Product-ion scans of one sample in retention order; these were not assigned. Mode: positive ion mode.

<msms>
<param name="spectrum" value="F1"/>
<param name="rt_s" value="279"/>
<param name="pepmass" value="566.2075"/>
<x>355.2645 393.2104 409.2060 410.2142 411.2190 412.2169 427.2133 429.2328 445.2257 446.2229 447.2410 448.2425 463.2349 465.2555 509.1827 525.1825 527.1979 528.2004 543.1907 544.1969 545.2071 546.2123</x>
<I>65 223 107 87 402 90 350 268 383 82 242 68 83 146 116 131 532 152 716 164 999 237</I>
</msms>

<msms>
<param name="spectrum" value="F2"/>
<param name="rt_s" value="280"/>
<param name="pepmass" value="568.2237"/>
<x>355.2621 373.2721 393.2094 394.2169 411.2204 412.2229 427.2229 429.2312 430.2323 445.2249 447.2433 465.2501 491.1769 509.1894 510.1926 527.1984 528.2019 529.2048 543.1885 545.2094 546.2107 547.2103</x>
<I>43 36 316 77 572 137 42 395 82 59 238 95 43 103 38 606 95 57 67 999 217 52</I>
</msms>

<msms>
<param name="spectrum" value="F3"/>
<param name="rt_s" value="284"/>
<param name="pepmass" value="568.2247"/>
<x>355.2648 393.2112 394.2136 411.2179 412.2209 429.2289 430.2323 447.2432 448.2462 449.2438 465.2497 491.1732 492.1826 509.1862 510.1914 527.1396 527.1995 528.2023 529.1934 545.2083 546.2115 547.2006</x>
<I>32 207 41 355 116 251 64 267 81 24 105 50 26 117 41 23 614 174 31 999 287 74</I>
</msms>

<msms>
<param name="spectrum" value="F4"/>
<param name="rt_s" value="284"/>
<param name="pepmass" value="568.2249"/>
<x>303.1271 355.2618 375.1971 393.2094 394.2135 409.2078 411.2202 412.2229 429.2278 430.2314 447.2403 448.2444 465.2502 491.1816 509.1888 510.1865 527.1998 528.1971 529.1976 545.2081 546.2126 547.2061</x>
<I>31 23 27 298 83 21 620 113 335 89 294 45 103 76 96 61 673 160 43 999 273 60</I>
</msms>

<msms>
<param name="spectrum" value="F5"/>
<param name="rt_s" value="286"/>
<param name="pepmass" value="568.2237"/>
<x>393.2096 394.2119 411.2218 412.2235 413.2212 429.2300 430.2346 447.2421 448.2443 465.2556 491.1731 509.1837 510.1922 527.1974 528.2020 529.1943 545.2086 546.2119 547.2100 549.2044 563.2151 566.3842</x>
<I>138 27 275 72 18 192 45 134 26 63 24 42 24 449 135 32 999 268 79 20 21 19</I>
</msms>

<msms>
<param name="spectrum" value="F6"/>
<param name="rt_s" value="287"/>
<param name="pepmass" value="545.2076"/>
<x>355.2633 373.2748 374.2689 391.2944 393.2102 394.2116 411.2206 412.2154 427.1986 429.2313 429.2975 430.2344 430.3026 447.2445 466.2601 487.2276 518.2215 527.1970 528.2151 529.1969 543.1780 545.2087</x>
<I>520 307 90 86 287 137 309 110 110 300 179 110 93 342 135 93 82 538 172 106 106 999</I>
</msms>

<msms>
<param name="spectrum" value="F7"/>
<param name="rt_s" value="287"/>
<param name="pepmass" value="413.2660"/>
<x>97.0634 117.0704 123.1147 128.0647 129.0674 145.0699 177.1137 201.1465 207.1454 219.1354 222.1261 268.1354 283.1901 287.1327 297.2449 304.2410 367.6818 393.2363 396.2963 411.2320 411.2954 413.2674</x>
<I>20 25 22 22 21 23 26 26 22 29 24 24 24 24 24 23 29 32 21 21 22 999</I>
</msms>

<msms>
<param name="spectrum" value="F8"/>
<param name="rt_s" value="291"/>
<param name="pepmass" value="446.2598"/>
<x>145.0294 151.0758 161.0545 179.1430 198.1042 235.1369 245.1218 256.1768 259.2073 271.1955 279.2042 299.0646 299.2319 303.2050 326.2762 349.2053 372.6752 397.7141 398.1656 444.2495 444.2797 446.2609</x>
<I>56 56 54 53 54 75 78 59 59 80 56 58 58 73 51 161 54 61 71 80 80 999</I>
</msms>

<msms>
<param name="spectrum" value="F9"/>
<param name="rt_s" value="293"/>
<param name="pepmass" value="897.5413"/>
<x>199.1443 213.1659 247.1708 355.2005 355.2626 356.2662 373.2736 374.2787 375.2845 389.2680 391.2827 392.2881 405.2654 408.2822 781.5576 799.5702 800.5767 801.5643 817.5762 818.5975 894.4651 897.5326</x>
<I>27 47 40 29 410 142 999 186 30 27 98 34 60 29 42 316 125 43 53 30 24 86</I>
</msms>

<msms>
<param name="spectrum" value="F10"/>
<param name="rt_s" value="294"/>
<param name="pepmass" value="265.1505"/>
<x>149.0933 156.0881 173.0715 185.1265 190.1011 192.1041 193.0372 194.0231 206.1163 208.1018 214.1154 221.0748 224.1230 225.1296 229.1558 233.1329 234.1359 236.1219 242.1359 254.1466 261.1374 263.1479</x>
<I>139 139 154 144 149 159 130 125 283 154 216 135 274 154 211 999 168 159 125 240 264 226</I>
</msms>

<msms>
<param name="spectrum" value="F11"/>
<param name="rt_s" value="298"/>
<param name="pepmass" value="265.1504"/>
<x>81.0679 119.0838 138.0987 148.0449 181.0924 202.1313 203.0995 206.1051 213.1613 215.1205 220.2010 224.1199 232.1241 233.1294 236.1349 245.1442 253.1113 253.1348 253.7997 253.8611 254.1570 263.1486</x>
<I>472 222 257 222 257 270 326 270 298 381 257 999 368 652 354 250 305 333 284 222 236 867</I>
</msms>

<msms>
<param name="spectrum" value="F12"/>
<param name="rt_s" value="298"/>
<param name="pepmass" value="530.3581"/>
<x>110.0676 156.0741 211.1490 229.1565 361.2250 362.2335 381.3121 385.1945 394.2139 411.2213 429.2296 447.2365 465.2560 483.2602 484.2603 494.3309 495.3448 511.2617 512.3488 513.3547 528.3329 530.3586</x>
<I>63 427 57 61 52 156 52 50 48 53 58 70 72 273 54 122 97 122 382 120 55 999</I>
</msms>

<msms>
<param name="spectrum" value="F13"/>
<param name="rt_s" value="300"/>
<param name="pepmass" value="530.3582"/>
<x>156.0744 165.0880 169.0858 205.0946 295.1706 302.2302 344.2274 355.2632 362.2334 363.2395 393.2198 411.2270 417.3406 464.2346 465.2530 483.2656 484.2548 495.3424 511.2593 512.3499 528.3373 530.3623</x>
<I>289 74 77 65 66 68 90 88 303 74 71 194 109 69 87 177 76 76 183 229 73 999</I>
</msms>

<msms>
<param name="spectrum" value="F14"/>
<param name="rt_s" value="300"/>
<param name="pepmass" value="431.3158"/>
<x>131.0856 159.1121 213.1618 227.1801 239.1749 241.1934 255.2118 285.1871 301.1393 319.2275 355.2566 374.2766 381.3299 395.2866 399.3253 413.3043 414.3015 416.3119 417.3407 429.2392 429.2639 431.3152</x>
<I>54 70 88 110 69 175 92 54 58 66 96 55 55 62 250 999 251 74 238 117 186 958</I>
</msms>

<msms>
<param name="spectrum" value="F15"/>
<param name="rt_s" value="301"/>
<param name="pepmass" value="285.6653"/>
<x>135.1202 145.0959 156.0730 159.1126 178.0973 184.0913 197.1106 200.1089 206.1121 215.1178 224.1267 233.1300 234.1338 242.1359 249.1564 251.1382 257.1094 260.1427 271.1171 272.1567 273.1480 274.1585</x>
<I>195 108 161 120 125 108 192 135 420 608 999 264 108 507 101 689 139 643 159 855 122 130</I>
</msms>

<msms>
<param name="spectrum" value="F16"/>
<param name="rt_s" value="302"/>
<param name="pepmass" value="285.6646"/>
<x>83.0868 119.0848 159.1145 162.0209 178.0831 196.0891 200.1125 206.1134 213.1679 215.1188 218.1222 224.1242 225.1271 233.1295 242.1334 251.1401 254.1451 260.1457 263.1489 271.1228 272.1561 274.1571</x>
<I>67 70 139 112 68 68 96 352 89 454 76 999 120 364 516 135 68 596 235 91 676 101</I>
</msms>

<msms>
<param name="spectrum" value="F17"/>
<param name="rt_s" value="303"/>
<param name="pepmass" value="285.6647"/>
<x>95.0828 188.0987 191.1046 197.1072 200.1144 203.1047 206.1125 207.1151 209.1198 215.1186 224.1231 225.1252 233.1291 242.1359 251.1376 254.1431 260.1441 263.1482 271.1181 272.1569 274.1551 283.1191</x>
<I>107 114 97 143 161 135 306 99 147 983 999 116 686 464 491 150 545 306 111 570 157 93</I>
</msms>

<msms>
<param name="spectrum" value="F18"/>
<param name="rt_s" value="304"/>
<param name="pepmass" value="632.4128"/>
<x>131.0853 159.1165 161.1292 193.1227 313.2132 315.1531 355.2621 356.2665 373.2741 409.7513 411.2179 419.2647 429.2321 430.2375 447.2411 448.2532 465.2520 483.2581 605.4059 623.4070 630.3928 632.4130</x>
<I>85 133 99 99 72 88 382 111 308 112 314 98 459 77 398 99 414 123 77 90 109 999</I>
</msms>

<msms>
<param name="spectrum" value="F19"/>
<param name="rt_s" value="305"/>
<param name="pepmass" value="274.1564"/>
<x>111.9610 113.9601 131.0850 135.0783 155.0747 159.1150 175.1430 181.0831 183.1045 204.0871 206.1105 223.0986 223.7823 224.1306 233.1319 235.1248 247.1024 253.7406 257.1642 260.1437 272.1339 272.1617</x>
<I>362 746 406 362 417 362 362 362 395 395 560 724 505 384 746 373 362 406 582 999 527 648</I>
</msms>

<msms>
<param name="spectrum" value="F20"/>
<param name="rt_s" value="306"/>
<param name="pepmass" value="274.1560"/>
<x>86.0574 151.1154 154.9862 178.0803 185.0689 191.0990 194.0475 197.1370 210.1405 215.1189 216.1159 224.1152 232.1127 233.1315 234.8133 236.1310 242.1298 251.1428 259.0849 260.1465 269.1911 272.1595</x>
<I>270 325 380 278 285 452 325 293 317 436 301 642 619 999 293 444 975 460 317 824 579 745</I>
</msms>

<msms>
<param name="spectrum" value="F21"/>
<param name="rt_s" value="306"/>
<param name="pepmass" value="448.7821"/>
<x>86.0931 147.1149 245.1537 255.2078 307.9929 333.1745 355.2668 373.2694 374.0007 374.2787 395.1938 410.7672 419.2685 428.2700 429.2300 431.3049 436.2679 437.2678 437.7781 446.2366 446.2808 447.2448</x>
<I>247 240 217 262 183 243 999 427 191 176 176 277 404 340 674 270 191 221 240 187 251 894</I>
</msms>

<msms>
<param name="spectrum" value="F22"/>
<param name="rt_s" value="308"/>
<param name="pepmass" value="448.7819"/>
<x>159.1124 161.1347 173.1289 355.2612 373.2735 391.2828 392.2513 401.2551 410.2593 410.7582 412.2096 413.2995 419.2642 419.7702 428.2676 429.2330 430.2370 431.3124 437.2725 437.7785 446.2528 447.2468</x>
<I>216 190 165 846 693 145 224 148 312 253 148 153 463 227 346 568 278 233 800 519 176 999</I>
</msms>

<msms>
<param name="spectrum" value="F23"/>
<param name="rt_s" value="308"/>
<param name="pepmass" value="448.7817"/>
<x>113.0697 133.1013 161.1301 174.1311 177.1254 355.2629 356.2679 373.2690 391.2779 401.2285 410.2588 410.7630 411.2185 412.2359 413.3051 419.2643 421.7609 428.2726 429.2304 437.2701 446.2807 447.2443</x>
<I>184 167 365 167 174 999 447 232 205 222 631 245 443 239 310 603 160 379 528 886 181 900</I>
</msms>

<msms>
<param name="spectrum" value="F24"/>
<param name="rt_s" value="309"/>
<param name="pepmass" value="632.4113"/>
<x>147.1141 175.1107 175.1473 269.1907 315.1997 316.2010 337.2577 355.2620 356.2618 373.2767 374.2735 391.2841 411.2166 429.2302 447.2396 463.2439 465.2513 466.2594 614.9042 622.8943 629.3290 632.4143</x>
<I>109 87 94 121 155 90 105 578 94 488 177 109 365 300 511 97 579 144 212 96 91 999</I>
</msms>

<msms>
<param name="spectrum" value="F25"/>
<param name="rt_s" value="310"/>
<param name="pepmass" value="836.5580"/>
<x>161.1329 337.2484 353.2518 355.2629 356.2662 373.2729 374.2754 411.2241 426.3179 429.2292 431.2776 432.2774 447.2423 448.2480 465.2515 466.2574 632.4112 632.9199 633.4207 819.5062 820.5022 836.5612</x>
<I>67 36 38 483 108 282 77 36 52 123 999 187 159 43 248 40 210 151 54 65 41 335</I>
</msms>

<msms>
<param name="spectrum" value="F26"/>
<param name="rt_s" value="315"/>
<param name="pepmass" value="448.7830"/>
<x>81.0658 121.1048 145.0965 159.1127 355.2615 399.2267 410.7574 411.2257 419.2686 428.2690 428.7689 429.2292 431.3197 436.2713 436.7653 437.2693 437.7899 446.2279 446.2801 446.7849 447.2425 448.7845</x>
<I>148 103 93 125 166 99 127 246 96 142 160 487 140 320 197 293 101 101 727 297 999 124</I>
</msms>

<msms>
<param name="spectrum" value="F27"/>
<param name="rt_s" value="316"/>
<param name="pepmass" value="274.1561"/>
<x>77.0352 113.9572 131.9695 135.1136 161.1338 178.0711 181.1209 186.0685 194.0946 213.8079 215.1132 224.1243 228.1102 233.1300 233.2522 234.1360 235.1056 255.1214 260.1470 262.1443 263.1482 272.1567</x>
<I>240 386 310 247 240 209 310 215 506 234 500 999 228 379 247 253 322 196 285 209 771 715</I>
</msms>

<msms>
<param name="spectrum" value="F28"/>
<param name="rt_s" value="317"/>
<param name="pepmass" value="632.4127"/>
<x>355.2610 356.2610 373.2718 410.2595 411.2206 412.2267 429.2300 430.2338 437.7788 446.7802 447.2402 448.2428 465.2530 466.2593 483.2657 605.3962 605.9003 606.4047 614.9009 623.4164 630.3997 632.4119</x>
<I>151 41 50 30 29 27 186 84 25 24 240 72 73 25 48 70 97 24 62 25 25 999</I>
</msms>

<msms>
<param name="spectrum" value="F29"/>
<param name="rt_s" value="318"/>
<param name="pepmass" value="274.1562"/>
<x>107.0846 113.9627 149.1289 186.0882 195.1360 200.1116 215.1250 223.0650 224.1250 232.1018 233.1328 235.1229 242.1353 245.1545 253.1139 254.1656 255.1612 256.1577 260.1426 263.1485 272.1577 274.1576</x>
<I>221 333 165 146 202 142 240 150 505 183 999 191 307 172 183 165 243 236 378 580 441 232</I>
</msms>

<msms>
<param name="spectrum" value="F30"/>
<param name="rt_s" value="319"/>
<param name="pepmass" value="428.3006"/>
<x>105.0670 144.0995 158.1240 173.1284 189.2095 197.1300 249.1810 253.2008 284.1610 291.1845 337.2479 351.2305 355.1572 355.2632 373.2767 374.2463 374.2729 391.2871 393.2948 426.2900 426.3247 428.3033</x>
<I>66 53 51 87 49 60 143 53 46 47 95 61 57 368 147 56 60 252 47 79 84 999</I>
</msms>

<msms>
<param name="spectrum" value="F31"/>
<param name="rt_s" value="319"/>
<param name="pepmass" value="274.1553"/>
<x>124.0678 131.9688 154.9917 157.0694 189.1748 190.0891 206.1246 209.1350 211.1173 215.1043 223.1138 224.1230 233.1269 235.1126 235.1289 242.7942 255.1589 256.1568 263.1513 264.2188 272.1527 274.1581</x>
<I>117 124 148 132 159 128 163 159 113 128 257 494 311 210 218 136 303 280 999 120 556 291</I>
</msms>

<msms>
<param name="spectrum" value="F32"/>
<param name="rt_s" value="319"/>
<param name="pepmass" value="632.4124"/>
<x>159.1164 161.1317 173.1347 199.1461 337.2572 355.2640 373.2728 374.2730 391.2804 411.2165 428.7648 429.2313 430.2306 447.2437 448.2432 465.2495 483.2561 605.4091 605.8998 614.4054 623.4112 632.4119</x>
<I>53 69 65 69 55 273 88 52 51 68 47 271 69 302 119 79 60 123 106 86 76 999</I>
</msms>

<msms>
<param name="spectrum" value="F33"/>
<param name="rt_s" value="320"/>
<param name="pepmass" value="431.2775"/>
<x>119.0819 143.0930 145.0985 159.1155 213.1639 241.2156 261.1451 329.1822 337.2622 355.2722 356.2678 373.2753 388.2331 395.2909 409.8243 413.3007 414.3021 428.3017 429.2077 429.2583 429.3023 431.2779</x>
<I>33 45 54 53 31 30 45 43 50 85 56 31 33 41 37 62 32 65 43 113 105 999</I>
</msms>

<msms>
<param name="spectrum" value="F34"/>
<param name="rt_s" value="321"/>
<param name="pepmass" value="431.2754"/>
<x>109.0966 134.0340 135.1183 139.0504 155.0625 159.1211 244.1535 337.2391 355.2625 373.2766 377.2501 386.0252 396.0996 411.2267 411.2874 413.3005 414.3106 421.2519 429.2135 429.2572 429.2997 431.2801</x>
<I>39 41 40 54 40 69 39 44 120 115 43 50 41 51 118 45 110 44 45 627 116 999</I>
</msms>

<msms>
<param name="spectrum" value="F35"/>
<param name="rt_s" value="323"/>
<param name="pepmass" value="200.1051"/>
<x>87.9293 107.0703 116.9859 146.9620 160.9422 163.1454 176.0119 176.9529 177.9785 183.0794 187.1167 200.1054</x>
<I>79 82 53 56 39 93 102 32 46 40 49 999</I>
</msms>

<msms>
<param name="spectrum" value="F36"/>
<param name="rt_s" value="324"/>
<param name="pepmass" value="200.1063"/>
<x>81.0705 98.9682 109.0451 122.0983 123.0500 127.0663 154.0932 158.0068 158.1573 164.1511 176.0197 183.0625 184.0772 185.0859 186.0859 193.0370 194.9953 195.0147 200.1058</x>
<I>50 51 31 20 20 106 45 63 35 33 98 41 35 84 45 50 38 28 999</I>
</msms>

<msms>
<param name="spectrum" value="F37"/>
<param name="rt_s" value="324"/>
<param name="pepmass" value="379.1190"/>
<x>107.0476 125.0573 165.0172 166.0609 176.1572 183.0280 187.1550 220.1048 264.1001 285.0740 286.0777 287.1182 288.9375 331.1979 334.1347 337.2329 345.1747 355.1585 360.2511 362.1593 377.2627 379.1169</x>
<I>189 85 745 71 67 142 81 69 91 234 134 100 65 65 65 81 87 65 97 85 195 999</I>
</msms>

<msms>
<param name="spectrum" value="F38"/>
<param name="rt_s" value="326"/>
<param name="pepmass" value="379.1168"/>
<x>93.0670 117.0672 133.1045 135.1160 150.0920 164.0363 165.0161 166.0183 223.1705 243.1785 261.1127 273.0742 274.1198 285.0929 286.0790 337.2059 355.1916 360.7437 362.2237 372.1754 377.2317 379.1122</x>
<I>125 158 125 133 121 133 999 166 296 154 129 258 154 146 254 142 146 150 233 133 208 649</I>
</msms>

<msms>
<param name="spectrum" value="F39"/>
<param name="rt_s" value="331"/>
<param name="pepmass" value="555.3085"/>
<x>113.0935 119.0840 130.0464 136.0764 144.0989 182.0797 189.1614 253.1444 301.8393 333.1935 355.2653 356.2696 373.2923 461.2132 481.2144 538.3483 541.4993 552.2878 552.3494 552.3884 553.3460 555.3091</x>
<I>47 120 53 43 68 39 40 39 43 48 38 44 36 37 38 65 42 53 53 40 108 999</I>
</msms>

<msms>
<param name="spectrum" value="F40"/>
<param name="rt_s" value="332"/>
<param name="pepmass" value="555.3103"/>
<x>85.0249 130.0478 142.0251 164.0365 202.9770 351.8792 353.1263 355.2617 356.2673 373.2780 395.2291 413.2407 414.2409 431.2392 454.2982 455.2638 457.2964 511.1987 529.2047 534.3773 552.3275 555.3079</x>
<I>75 80 68 64 69 88 76 135 102 132 111 104 90 66 88 68 76 69 106 75 102 999</I>
</msms>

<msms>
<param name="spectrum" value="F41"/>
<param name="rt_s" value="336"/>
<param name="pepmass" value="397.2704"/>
<x>75.9273 107.0818 149.1330 211.1090 213.0794 217.1484 222.1695 231.1878 235.1724 257.2074 263.1929 317.2504 325.2297 337.2243 341.2111 357.2293 357.2854 358.2849 361.1839 395.2210 395.2755 397.2713</x>
<I>104 109 96 101 85 109 85 93 162 159 104 88 93 88 98 90 194 141 98 106 96 999</I>
</msms>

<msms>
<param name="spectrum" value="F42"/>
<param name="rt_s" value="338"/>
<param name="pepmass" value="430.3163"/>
<x>83.0831 85.0249 121.0984 139.1083 205.1924 223.2046 269.2144 287.2211 288.2264 325.2389 326.2370 353.2334 355.2603 371.2512 373.2792 374.2740 375.2814 410.2617 419.2702 428.2732 428.7673 430.3166</x>
<I>12 63 24 15 14 26 28 77 17 21 16 20 20 13 20 15 21 25 13 81 30 999</I>
</msms>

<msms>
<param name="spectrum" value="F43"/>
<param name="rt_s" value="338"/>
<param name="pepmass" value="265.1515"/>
<x>121.0999 131.0863 147.1174 153.0201 162.0819 170.0769 171.1237 177.0850 201.1647 203.0929 215.1047 224.1222 229.2224 233.1291 236.1317 239.1801 241.0967 242.1376 251.1420 254.1429 257.0802 263.1481</x>
<I>114 146 135 125 122 168 114 119 152 135 138 915 130 761 146 160 141 796 363 999 116 444</I>
</msms>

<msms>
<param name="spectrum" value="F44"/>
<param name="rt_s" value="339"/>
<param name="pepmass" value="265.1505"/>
<x>123.1146 176.0772 179.0736 183.0851 189.0841 192.1098 194.0978 205.0540 214.8686 215.1204 221.0694 224.1248 233.1311 234.1336 242.1352 244.1327 245.1460 249.2481 251.1371 254.1426 260.1220 263.1472</x>
<I>82 78 68 157 106 87 99 72 102 252 72 999 859 84 778 114 68 73 114 617 70 186</I>
</msms>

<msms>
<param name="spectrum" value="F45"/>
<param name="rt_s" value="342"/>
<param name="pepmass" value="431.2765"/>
<x>107.0817 109.1016 129.0604 131.0895 147.1201 159.1167 161.1039 209.1491 252.1644 265.1921 355.2592 356.2644 395.3004 396.2982 410.7505 413.3024 414.3086 415.3103 416.3286 428.7685 429.2530 431.2768</x>
<I>23 20 20 25 28 28 21 21 21 24 51 49 79 42 22 186 49 34 21 23 42 999</I>
</msms>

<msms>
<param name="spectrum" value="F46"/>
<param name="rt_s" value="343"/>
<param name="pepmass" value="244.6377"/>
<x>131.0859 148.0678 154.9861 157.1000 159.1142 164.0576 171.0801 171.1124 179.0812 186.1432 193.1200 194.1176 205.0347 208.0924 224.1261 226.1165 233.0864 233.1291 234.1226 235.1104 235.1241 242.1342</x>
<I>51 74 69 64 44 77 80 46 100 72 87 72 56 67 300 59 51 290 51 67 77 999</I>
</msms>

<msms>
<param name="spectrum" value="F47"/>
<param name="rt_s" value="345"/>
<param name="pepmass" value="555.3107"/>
<x>121.0981 130.0809 133.0990 135.0781 144.0993 253.1890 333.2093 357.2764 370.8788 385.2423 432.2468 453.2954 454.3038 455.3100 456.3169 472.3176 520.3462 536.2793 552.3403 553.2570 553.3008 555.3085</x>
<I>72 61 55 82 97 72 54 64 65 54 57 61 114 146 60 186 168 58 102 80 78 999</I>
</msms>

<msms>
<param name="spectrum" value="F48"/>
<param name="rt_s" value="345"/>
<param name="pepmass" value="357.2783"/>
<x>121.0978 135.1191 145.1006 147.1143 149.1324 160.1169 189.1285 189.1631 195.1398 199.1496 201.1620 209.1504 211.1485 213.1617 245.1588 247.1656 261.1782 282.1065 337.1940 337.2549 355.2633 357.2786</x>
<I>49 60 99 59 134 55 62 92 53 99 64 84 86 95 51 75 52 49 49 74 999 816</I>
</msms>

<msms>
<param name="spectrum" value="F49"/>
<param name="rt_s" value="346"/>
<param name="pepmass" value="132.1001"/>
<x>75.0295 86.0938 87.0962 90.0104 98.9979 99.0192 113.9575 116.0667 122.0179 132.0987</x>
<I>58 651 143 54 34 54 54 50 50 999</I>
</msms>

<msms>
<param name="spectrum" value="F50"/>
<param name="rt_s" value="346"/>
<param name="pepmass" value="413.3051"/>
<x>83.0836 85.0244 95.0852 159.1127 187.1502 197.1311 211.1588 215.1793 275.1956 301.1827 349.2691 353.2200 357.2751 365.2902 375.3072 384.1777 395.2992 397.3166 400.1852 411.2328 411.2674 413.3051</x>
<I>120 176 120 216 143 149 189 136 116 133 159 113 236 120 153 116 246 222 126 133 123 999</I>
</msms>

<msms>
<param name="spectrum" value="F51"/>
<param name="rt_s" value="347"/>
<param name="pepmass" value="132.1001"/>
<x>81.0040 86.0922 87.0974 112.0230 113.9644 114.0858 132.0997</x>
<I>62 789 33 50 111 35 999</I>
</msms>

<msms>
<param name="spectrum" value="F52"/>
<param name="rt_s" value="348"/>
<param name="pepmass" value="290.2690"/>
<x>118.0862 119.0839 159.1089 183.0791 187.8823 210.9596 213.1359 214.1138 215.0983 229.0753 242.0957 242.2476 243.1221 251.0903 252.2506 255.2646 261.1455 269.1901 270.1534 281.1481 288.2438 290.2699</x>
<I>90 79 60 98 82 93 60 65 71 65 93 448 106 55 112 71 68 85 63 71 57 999</I>
</msms>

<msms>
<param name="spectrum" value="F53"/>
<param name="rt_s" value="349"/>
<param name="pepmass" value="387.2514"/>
<x>133.0989 145.1031 159.1172 173.0970 183.1177 184.1188 195.1172 209.1318 210.1396 211.1467 215.1772 221.1376 223.1433 249.1686 311.2006 333.2151 351.2327 369.2430 370.2450 373.2731 385.2813 387.2545</x>
<I>95 80 90 179 122 69 50 121 87 74 106 76 61 50 213 53 147 719 263 96 54 999</I>
</msms>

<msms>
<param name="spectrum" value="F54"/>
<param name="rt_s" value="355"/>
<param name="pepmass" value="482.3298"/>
<x>75.0229 92.0492 159.1156 174.0953 199.1467 209.1311 211.1487 213.1623 227.1414 229.1596 295.2422 319.2408 337.2519 428.2977 429.2994 430.2989 446.3081 447.3121 448.3090 464.3192 465.3207 482.3301</x>
<I>95 68 42 47 68 79 52 70 63 54 47 108 252 999 207 78 686 133 48 360 88 807</I>
</msms>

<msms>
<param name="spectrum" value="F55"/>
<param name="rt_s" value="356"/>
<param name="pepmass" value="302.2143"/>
<x>81.0640 95.0817 99.0787 109.1020 116.0159 131.0828 137.0942 147.1210 148.1161 165.1607 180.1057 189.1627 207.1720 225.1863 227.1382 241.0454 245.0722 272.1051 285.1875 286.1913 289.1582 302.2158</x>
<I>214 253 86 150 72 86 145 89 117 476 81 465 295 175 81 78 89 72 999 303 86 665</I>
</msms>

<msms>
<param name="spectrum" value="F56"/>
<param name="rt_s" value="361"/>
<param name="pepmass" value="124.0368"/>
<x>80.0453 102.9657 106.0739 107.0618 108.9536 113.9598 115.9635 122.0354 124.0370</x>
<I>52 18 29 17 39 17 29 37 999</I>
</msms>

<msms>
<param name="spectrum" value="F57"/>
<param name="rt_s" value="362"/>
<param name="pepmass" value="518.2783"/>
<x>191.0052 198.8949 326.1669 383.3315 395.2237 431.2462 432.2558 447.2332 449.2508 450.2645 465.2542 467.2684 493.2505 494.2832 495.2626 496.2658 498.5045 506.3188 515.3759 516.2115 516.3229 518.2740</x>
<I>219 258 210 288 560 658 380 224 750 453 521 541 336 283 999 297 224 234 229 210 366 263</I>
</msms>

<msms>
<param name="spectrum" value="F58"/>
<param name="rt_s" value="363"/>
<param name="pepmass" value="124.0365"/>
<x>99.9473 113.9674 124.0364</x>
<I>41 75 999</I>
</msms>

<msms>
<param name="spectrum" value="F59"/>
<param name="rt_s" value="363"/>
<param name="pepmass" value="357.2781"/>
<x>93.0676 94.0695 107.0885 109.0999 159.1132 161.1318 163.1484 165.1322 173.1345 185.1318 189.1669 251.1712 273.1814 311.1567 312.2875 322.0406 339.2575 343.2657 355.1897 355.2572 355.6523 357.2791</x>
<I>154 164 174 198 164 299 198 222 222 217 164 217 169 164 261 159 208 256 169 362 154 999</I>
</msms>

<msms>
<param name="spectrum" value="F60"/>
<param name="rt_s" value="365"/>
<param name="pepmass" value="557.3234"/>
<x>85.0248 122.0235 136.0736 144.1001 171.1143 190.9621 227.1453 251.1989 279.2328 312.1480 327.2245 335.2211 337.2543 374.0962 409.1237 474.7088 514.7510 519.3656 547.1475 554.3385 555.2936 557.3250</x>
<I>86 37 36 77 37 40 39 49 35 35 35 102 34 34 33 33 37 43 34 53 39 999</I>
</msms>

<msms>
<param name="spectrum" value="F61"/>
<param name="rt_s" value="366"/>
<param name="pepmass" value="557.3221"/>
<x>85.0263 127.0357 144.0995 148.0966 148.9898 152.0532 161.0676 191.1783 198.1457 225.1219 335.2217 336.2256 346.1729 381.2809 447.2366 448.2598 468.3680 477.1942 521.2846 539.3570 554.3749 557.3269</x>
<I>117 43 96 49 51 47 43 54 43 45 219 49 45 95 52 54 47 45 51 43 51 999</I>
</msms>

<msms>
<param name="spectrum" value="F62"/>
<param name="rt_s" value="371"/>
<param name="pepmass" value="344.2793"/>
<x>83.0807 85.0261 124.0107 126.0891 128.1419 129.1473 151.1384 182.8770 184.1142 198.1435 201.1554 218.9307 241.1332 261.0623 266.1438 272.1512 280.2530 283.1846 312.1297 325.2484 341.1372 344.2798</x>
<I>86 699 107 125 96 86 82 86 118 96 121 96 111 78 89 86 89 96 100 136 100 999</I>
</msms>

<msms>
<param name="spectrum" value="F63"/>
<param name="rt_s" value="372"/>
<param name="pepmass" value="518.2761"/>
<x>95.0837 131.0012 319.1776 355.2507 371.2775 395.2167 413.2349 414.2397 431.2473 432.2515 449.2602 450.2543 453.3066 467.2736 468.2704 484.2493 495.2633 496.2776 497.2633 499.2465 513.2784 515.2913</x>
<I>130 56 59 55 69 102 349 125 307 149 239 64 64 182 79 55 999 75 67 68 86 69</I>
</msms>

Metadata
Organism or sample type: Mus musculus
Mass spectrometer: maXis
Genotype: Iga knockout
Extract: ethanol-water (9:1)
Health: NASH, HCC, no IgA
Antibiotics: none
Treatment: high-fat diet
Material: feces
Strain: C57Bl/6
Method: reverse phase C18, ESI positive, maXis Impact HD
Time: 11 months
Dataset: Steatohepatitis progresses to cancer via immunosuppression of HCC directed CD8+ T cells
